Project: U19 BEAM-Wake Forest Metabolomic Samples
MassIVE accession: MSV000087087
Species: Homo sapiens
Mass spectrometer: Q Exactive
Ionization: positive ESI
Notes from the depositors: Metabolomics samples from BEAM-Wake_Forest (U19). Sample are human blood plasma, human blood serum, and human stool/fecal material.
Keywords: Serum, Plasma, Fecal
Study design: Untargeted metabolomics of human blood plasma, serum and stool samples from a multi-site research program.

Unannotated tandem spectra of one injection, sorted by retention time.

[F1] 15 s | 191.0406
strong (>30%): 135.003 191.041
medium (5-30%): 62.982 80.948 134.019 173.030
weak (<5%): 118.086 127.019 132.988 174.014 174.033 174.998

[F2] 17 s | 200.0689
strong (>30%): 80.948 82.945
medium (5-30%): 139.087
weak (<5%): 169.061

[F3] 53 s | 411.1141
strong (>30%): 249.061
medium (5-30%): 240.824 250.064 282.141 291.071 402.034 411.114

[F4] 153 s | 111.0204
strong (>30%): 87.004 88.004 89.002 97.010
medium (5-30%): 55.055 77.999 98.007
weak (<5%): 68.050 70.066 72.937 78.999 79.018 79.997 83.061 93.070 96.010 100.025 105.004

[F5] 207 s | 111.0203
strong (>30%): 87.004 88.004 89.002 97.010
medium (5-30%): 77.999 98.007
weak (<5%): 55.055 70.065 78.999 79.018 79.997 83.060 105.003

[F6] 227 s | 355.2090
strong (>30%): 355.209
medium (5-30%): 90.977 220.934 308.899
weak (<5%): 51.954 52.999 66.972 95.086 103.137 134.094 209.898 255.981 301.898 336.403

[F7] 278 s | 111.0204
strong (>30%): 87.004 88.004 89.002
medium (5-30%): 77.999 78.999 97.010 98.007
weak (<5%): 79.997 96.009

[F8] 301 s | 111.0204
strong (>30%): 87.004 88.004 89.002 97.010
medium (5-30%): 77.999 78.999 98.007
weak (<5%): 79.997 96.009

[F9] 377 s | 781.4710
strong (>30%): 184.074
medium (5-30%): 86.096 125.000 146.982
weak (<5%): 60.081 67.055 81.070 95.086

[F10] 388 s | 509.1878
strong (>30%): 373.212
medium (5-30%): 283.170 284.173 374.215
weak (<5%): 57.070 69.070 71.086 81.070 90.977 93.070 95.086 109.101 121.101 145.102 340.236 343.264 439.358 457.368

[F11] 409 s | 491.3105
strong (>30%): 77.969 211.071 268.141 269.149 491.311
medium (5-30%): 89.969 91.889 95.086 103.985 116.992 118.000 212.075 267.134 270.152
weak (<5%): 149.991 171.039 225.087 445.041

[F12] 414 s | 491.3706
strong (>30%): 491.371
medium (5-30%): 77.969 89.969 211.071 267.133 268.141 269.149
weak (<5%): 61.974 90.977 103.985 116.993 118.000 211.131 212.074 214.094 225.087 270.152 349.235

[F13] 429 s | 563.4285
strong (>30%): 339.251
medium (5-30%): 95.086 283.188 310.311 340.254 563.429
weak (<5%): 81.070 88.126 109.101 143.071 147.112 238.245 282.280 339.230 397.667 449.742 508.304 532.792

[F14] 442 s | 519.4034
strong (>30%): 239.162
medium (5-30%): 240.165 303.230 519.404
weak (<5%): 304.233 377.267

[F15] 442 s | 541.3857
strong (>30%): 62.982 261.144
medium (5-30%): 262.147 319.224 325.212
weak (<5%): 69.070 81.070 83.086 91.888 95.086 107.086 109.102 399.247

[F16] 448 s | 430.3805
strong (>30%): 164.083 165.091 430.381
medium (5-30%): 90.977 166.094 205.123
weak (<5%): 57.070 119.086 136.089 137.096 149.097 158.964 177.091 226.951

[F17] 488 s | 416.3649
strong (>30%): 151.076 416.365
medium (5-30%): 150.068 152.078 152.084 177.091 191.107
weak (<5%): 57.070 135.081 163.075 164.083 192.110 205.123

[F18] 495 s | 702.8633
strong (>30%): 90.977 158.964 226.952
medium (5-30%): 184.074 362.927
weak (<5%): 227.955 294.939 430.914

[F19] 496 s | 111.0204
strong (>30%): 88.004 89.002
medium (5-30%): 97.010 98.007
weak (<5%): 69.045 70.065 78.999 79.997 87.004

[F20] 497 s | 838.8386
strong (>30%): 90.977 158.964 226.952
medium (5-30%): 362.927
weak (<5%): 227.955 294.939 430.914

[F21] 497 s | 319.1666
strong (>30%): 184.889 319.167
medium (5-30%): 90.977 252.876
weak (<5%): 64.978 91.889 182.895 213.114 250.917 303.141

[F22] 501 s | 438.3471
strong (>30%): 438.347
medium (5-30%): 90.977 172.050
weak (<5%): 61.024 79.872 123.135 135.838 153.004 220.935

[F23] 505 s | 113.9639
strong (>30%): 71.029
medium (5-30%): 62.024 72.028 72.081 72.937 80.035 90.001 90.948 91.001 99.006
weak (<5%): 55.935 70.065 71.930 82.014 92.000 100.006 100.024 113.964
